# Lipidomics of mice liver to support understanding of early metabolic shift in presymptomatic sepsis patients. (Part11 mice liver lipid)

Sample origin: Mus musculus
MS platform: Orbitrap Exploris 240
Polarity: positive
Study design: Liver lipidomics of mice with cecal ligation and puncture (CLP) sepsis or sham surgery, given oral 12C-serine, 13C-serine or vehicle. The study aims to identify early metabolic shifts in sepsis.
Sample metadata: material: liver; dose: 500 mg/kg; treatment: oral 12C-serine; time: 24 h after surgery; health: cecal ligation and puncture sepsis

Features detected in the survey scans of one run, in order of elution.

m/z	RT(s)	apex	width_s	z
836.593	52	1.1e5	4	-
223.064	53	1.2e6	4	-
640.393	53	1.1e6	4	2
567.364	53	9.3e5	3	1
297.082	53	4.1e5	4	-
748.542	53	4.1e5	4	1
337.075	53	4.0e5	3	1
427.265	53	2.3e5	4	3
225.043	53	2.2e5	4	-
530.348	53	1.7e5	3	1
353.049	53	1.6e5	3	-
224.062	53	1.5e5	4	-
412.863	53	1.4e5	13	-
824.526	53	1.4e5	3	1
225.061	53	1.3e5	3	-
412.767	53	1.2e5	3	-
210.087	53	1.2e6	3	1
542.324	53	8.5e5	3	1
704.516	53	4.9e5	5	1
478.236	53	4.6e5	3	1
450.204	53	3.6e5	3	1
516.332	53	1.9e5	3	-
265.079	53	1.7e5	4	-
430.259	53	1.7e5	3	1
251.128	53	1.4e5	4	-
492.251	53	1.3e5	3	-
660.489	54	6.7e5	5	1
616.463	55	7.2e5	5	1
440.337	55	2.7e5	3	-
866.556	55	1.6e5	7	2
500.361	55	1.2e5	4	2
572.437	55	7.6e5	5	1
428.389	55	3.3e5	3	1
578.039	55	2.4e5	7	3
350.173	55	2.2e5	3	-
500.278	55	2.1e5	3	1
478.348	56	1.7e5	3	2
384.192	56	1.3e5	5	-
416.389	56	1.2e5	3	-
528.411	57	8.3e5	5	1
334.178	57	2.6e5	3	-
484.384	57	8.0e5	5	1
597.375	57	3.1e5	3	2
434.323	57	1.2e5	4	2
302.306	58	1.3e5	3	-
440.358	59	7.8e5	7	1
762.557	59	4.7e5	5	1
503.114	59	4.6e5	4	1
806.583	59	3.0e5	5	1
476.277	59	2.6e5	6	-
280.263	59	2.0e5	4	-
850.609	59	1.7e5	4	-
554.176	59	1.5e5	11	-
565.036	59	1.5e5	3	-
652.293	59	8.5e5	3	1
606.296	59	8.0e5	7	1
718.531	59	7.1e5	5	1
396.332	59	6.6e5	9	1
720.280	59	3.7e5	3	-
706.290	59	3.7e5	3	1
550.330	59	3.5e5	3	-
379.306	59	2.4e5	4	-
543.341	59	2.1e5	4	-
688.288	59	2.1e5	3	-
704.255	59	2.1e5	3	-
782.250	59	2.1e5	3	-
678.296	59	2.0e5	5	-
298.274	59	1.8e5	4	-
372.311	59	1.7e5	5	-
303.647	59	1.7e5	3	-
636.314	59	1.6e5	3	-
345.623	59	1.5e5	3	-
540.029	59	1.4e5	8	-
610.309	59	1.4e5	3	-
630.193	59	1.3e5	4	-
850.543	60	1.0e6	5	1
425.775	60	5.7e5	3	2
442.295	60	3.6e5	3	-
468.308	60	2.8e5	3	-
305.168	60	2.6e5	3	-
674.505	61	8.7e5	5	1
242.121	61	1.9e5	15	-
565.354	61	1.1e5	4	-
224.128	61	1.0e6	159	1
630.479	61	9.4e5	5	1
416.337	61	2.6e5	3	-
430.404	62	1.2e6	3	-
548.275	62	8.7e5	3	-
395.277	62	6.8e5	7	-
385.274	62	6.3e5	3	-
628.292	62	5.7e5	3	-
355.284	62	3.8e5	5	-
236.168	62	1.5e5	5	-
245.100	62	1.4e5	5	-
586.453	63	1.3e6	5	1
446.399	63	4.2e5	7	-
682.291	63	3.9e5	6	-
521.657	63	3.4e5	5	3
275.201	63	2.9e5	3	-
630.296	63	7.6e5	3	-
672.281	63	5.2e5	3	-
389.112	64	1.3e6	3	1
223.064	64	1.1e6	4	-
658.291	64	9.9e5	4	-
1062.659	64	9.8e5	2	-
371.101	64	8.1e5	3	-
299.062	64	6.3e5	4	1
539.314	64	5.7e5	2	-
781.983	64	4.4e5	5	-
610.308	64	4.0e5	2	-
562.308	64	3.3e5	3	-
427.067	64	2.6e5	3	-
227.451	64	2.5e5	5	-
203.086	65	1.1e6	4	-
498.400	65	1.1e6	5	1
1063.630	65	9.6e5	3	-
524.275	65	8.2e5	3	-
448.342	65	6.7e5	3	-
434.170	65	6.6e5	3	-
411.094	65	3.2e5	4	-
804.489	65	2.5e5	6	-
281.051	65	1.9e5	8	-
476.307	65	1.6e5	9	-
361.274	65	6.2e5	3	-
564.295	65	6.1e5	3	-
540.240	65	4.8e5	3	-
452.277	65	4.5e5	5	-
233.190	65	2.5e5	3	-
350.254	65	1.8e5	13	-
454.374	66	1.0e6	5	1
335.279	66	4.5e5	5	-
442.353	66	3.7e5	3	-
371.240	66	3.7e5	8	-
732.547	66	3.1e5	3	-
352.306	66	2.2e5	10	-
424.342	67	7.7e5	3	-
500.275	67	4.0e5	3	-
411.251	67	2.3e5	2	-
236.168	67	1.8e5	4	-
245.099	67	1.4e5	2	-
528.309	67	7.2e5	3	1
410.347	67	7.2e5	5	1
337.274	67	6.1e5	3	1
291.253	67	3.2e5	3	-
516.240	67	3.2e5	3	-
584.227	67	1.9e5	3	-
393.321	67	1.9e5	5	-
335.133	67	1.8e5	3	-
396.280	67	1.5e5	3	-
688.521	68	3.1e5	5	1
508.340	68	2.5e5	3	-
493.313	68	1.5e5	2	-
291.232	68	1.2e5	3	-
482.324	69	3.5e5	4	-
644.494	69	3.4e5	6	1
488.301	69	2.4e5	11	-
547.316	69	1.5e5	3	-
738.964	69	1.3e5	4	2
634.453	69	1.2e5	3	-
412.863	69	1.2e5	55	-
418.353	69	5.2e5	5	1
349.295	69	4.6e5	4	1
366.321	69	2.6e5	5	1
394.353	69	1.4e5	7	-
590.426	70	1.3e5	3	-
600.468	71	3.5e5	6	1
305.269	71	2.0e5	5	1
318.300	71	1.2e5	3	-
366.337	71	3.1e5	3	1
596.372	71	1.4e5	3	1
428.352	71	1.3e5	3	-
556.442	72	3.5e5	6	1
502.374	73	1.4e5	4	1
504.309	73	5.3e5	4	1
512.416	73	3.2e5	8	1
302.224	74	2.9e5	3	1
528.309	74	2.4e5	4	-
468.389	75	3.6e5	7	1
458.348	75	2.4e5	4	1
414.322	76	3.5e5	3	1
232.928	76	1.8e5	64	-
732.547	76	1.3e5	4	1
397.295	76	1.2e5	5	-
284.331	77	1.5e5	4	-
548.387	77	1.3e5	4	1
475.297	77	1.2e5	3	-
702.537	77	1.2e5	10	1
330.337	77	6.0e5	4	1
616.050	77	1.8e5	7	3
688.521	77	1.5e5	5	1
923.571	77	1.5e5	5	2
492.324	77	1.3e5	3	-
572.371	78	6.7e5	5	1
370.295	78	6.3e5	4	1
398.327	78	2.0e5	4	1
227.128	78	1.9e5	3	-
658.510	78	1.4e5	10	1
293.247	79	6.0e5	5	1
333.241	79	2.7e5	5	-
363.310	79	2.0e5	6	-
207.174	79	1.7e5	3	-
298.347	79	1.5e5	3	-
309.242	79	1.2e6	6	1
544.338	79	9.4e5	4	1
606.306	79	3.1e5	2	-
614.484	79	2.6e5	9	1
331.225	79	2.3e5	5	-
644.495	79	2.2e5	3	-
400.343	79	1.7e5	4	-
380.337	79	1.4e5	5	-
442.368	80	5.3e5	3	1
277.216	80	3.3e5	5	1
580.361	80	3.2e5	5	1
354.300	80	2.8e5	6	1
570.458	80	2.5e5	15	-
203.086	80	2.0e5	8	-
602.274	80	1.7e5	4	-
371.241	80	1.5e5	13	-
634.291	81	1.3e6	3	1
302.305	81	1.2e6	3	1
202.078	81	1.1e6	8	1
580.292	81	5.3e5	5	1
534.296	81	3.8e5	3	-
429.088	81	2.5e5	3	-
650.439	81	2.1e5	3	-
650.264	81	1.9e5	3	-
478.330	81	1.9e5	3	-
354.285	81	1.4e5	19	-
285.221	81	1.4e5	3	-
616.287	81	1.3e5	3	-
357.240	81	1.2e5	8	-
594.376	81	2.6e5	6	1
317.247	81	2.4e5	3	-
530.324	81	2.3e5	4	-
571.461	81	1.5e5	6	-
319.284	81	1.4e5	7	-
538.310	81	1.2e5	5	-
674.440	82	2.2e5	7	1
251.047	82	1.4e5	3	-
426.358	83	6.1e5	4	1
270.316	83	3.8e5	3	1
440.374	83	1.3e5	3	-
219.174	84	2.9e5	3	-
225.131	84	1.5e5	63	-
498.257	84	1.2e5	4	-
445.120	84	9.7e5	3	1
548.371	84	8.1e5	3	1
528.392	84	5.4e5	4	-
480.157	84	4.4e5	3	1
476.275	84	3.5e5	4	1
436.282	84	3.0e5	4	1
538.246	84	2.5e5	4	1
551.381	84	2.3e5	3	-
560.227	84	2.0e5	3	-
444.368	84	1.7e5	6	1
620.392	84	1.6e5	7	-
486.113	84	1.6e5	3	1
224.063	84	1.4e5	3	-
622.197	84	1.3e5	3	-
281.051	84	1.3e5	4	-
660.307	84	1.2e5	4	-
523.205	84	1.2e5	4	-
313.274	84	1.2e5	4	-
667.351	84	1.2e5	4	-
508.189	85	1.3e6	3	1
371.101	85	1.2e6	4	1
297.082	85	9.7e5	3	-
256.300	85	9.2e5	3	1
223.064	85	8.9e5	4	-
299.062	85	3.6e5	4	1
485.113	85	3.0e5	3	-
482.405	85	3.0e5	13	1
342.337	85	2.8e5	4	-
501.087	85	2.3e5	3	1
298.082	85	2.1e5	4	-
522.204	85	1.8e5	4	-
355.070	85	1.6e5	3	-
299.079	85	1.4e5	3	-
548.301	86	1.2e6	3	1
576.332	86	7.0e5	4	1
560.386	86	2.8e5	3	1
590.349	86	2.0e5	4	1
632.393	86	1.2e5	4	-
462.379	87	5.8e5	3	1
399.311	87	3.6e5	3	1
439.303	87	3.0e5	3	1
357.300	87	2.6e5	3	-
636.423	87	1.7e5	5	1
490.410	87	1.5e5	3	-
583.324	87	1.5e5	3	1
339.289	87	1.4e5	4	-
255.944	87	1.4e5	62	-
417.321	87	1.4e5	3	-
487.353	88	3.9e5	4	1
424.363	88	2.8e5	4	1
526.314	89	2.9e5	4	1
502.291	89	2.0e5	5	1
646.408	89	1.4e5	5	1
564.261	89	1.1e5	4	-
368.352	90	5.8e5	4	1
387.205	90	2.0e5	3	-
363.311	90	1.9e5	3	-
311.258	90	1.3e5	5	-
324.290	90	2.2e5	3	1
380.337	90	1.4e5	4	-
297.082	92	4.1e5	4	-
299.062	92	2.9e5	4	-
281.051	92	1.3e5	4	-
319.284	93	1.6e5	4	1
412.379	93	3.8e5	4	1
654.332	94	1.0e6	4	1
710.395	94	5.2e5	3	1
682.364	94	4.9e5	3	1
637.306	94	3.3e5	4	1
333.300	94	1.1e5	14	1
696.379	94	1.1e5	4	1
482.361	95	3.3e5	5	1
660.424	95	1.2e5	11	1
510.356	95	6.1e5	5	1
259.206	98	4.0e5	3	1
504.390	99	4.3e5	3	1
219.174	99	3.5e5	9	1
532.421	99	3.1e5	3	1
441.321	99	2.6e5	4	1
481.314	99	2.6e5	3	1
508.377	99	2.1e5	5	1
381.300	99	1.8e5	3	1
476.358	99	1.8e5	4	1
468.309	100	1.9e5	4	1
352.285	101	2.1e5	3	1
650.440	103	6.2e5	7	1
462.313	104	3.0e5	3	1
434.282	104	1.7e5	3	1
389.224	104	1.3e5	3	-
563.266	107	2.9e5	3	1
464.410	107	2.9e5	3	1
676.455	108	1.2e5	11	1
382.368	109	1.2e6	4	1
358.368	109	5.2e5	4	1
300.290	109	4.8e5	4	1
550.387	109	1.8e5	5	1
428.374	111	2.2e5	5	1
808.570	112	3.4e5	7	1
408.293	113	1.8e5	3	1
628.499	113	1.2e5	5	1
546.353	114	4.0e5	5	1
608.323	114	2.2e5	5	1
662.322	114	1.7e5	4	-
427.303	115	3.7e5	3	1
387.310	115	2.2e5	3	1
450.379	115	1.5e5	3	1
454.389	115	3.1e5	5	1
584.473	116	1.4e5	4	1
350.892	117	1.9e5	63	-
326.305	117	1.8e5	5	1
255.211	118	1.0e6	4	1
269.226	118	9.4e5	3	1
550.387	118	4.5e5	5	1
298.347	119	1.4e6	4	1
540.447	119	1.7e5	9	1
268.219	119	1.3e5	3	-
582.207	119	3.9e5	4	1
355.070	119	1.4e5	5	1
371.101	120	1.4e6	4	1
504.306	120	4.9e5	5	1
537.149	120	2.9e5	4	1
566.277	120	2.8e5	5	1
464.314	120	2.4e5	3	1
588.259	120	1.7e5	4	1
526.288	120	1.5e5	5	-
519.139	120	1.4e5	5	1
650.229	120	1.2e5	4	-
453.319	121	1.5e5	3	-
370.368	121	1.3e5	4	-
523.324	121	5.8e5	3	1
560.416	121	3.2e5	3	1
539.298	121	3.1e5	3	1
367.195	121	1.3e5	3	-
435.182	121	1.2e5	3	-
574.431	122	1.4e6	3	1
546.400	122	1.0e6	3	1
449.262	122	2.0e5	11	1
415.237	122	1.7e5	4	-
501.343	122	1.2e5	3	1
328.285	123	1.3e5	4	-
270.316	123	1.3e5	4	-
480.406	123	1.3e5	5	1
285.221	124	2.0e5	6	-
508.340	125	1.8e5	4	-
452.395	125	1.5e5	16	-
741.640	128	4.1e5	7	-
729.625	128	2.4e5	6	-
551.213	128	2.0e5	6	-
432.226	128	1.2e5	5	-
1034.678	128	1.2e5	8	-
700.590	128	1.1e5	5	-
499.189	129	6.1e5	5	1
331.248	129	2.0e5	6	-
870.550	129	1.9e5	3	1
496.340	129	1.7e5	4	-
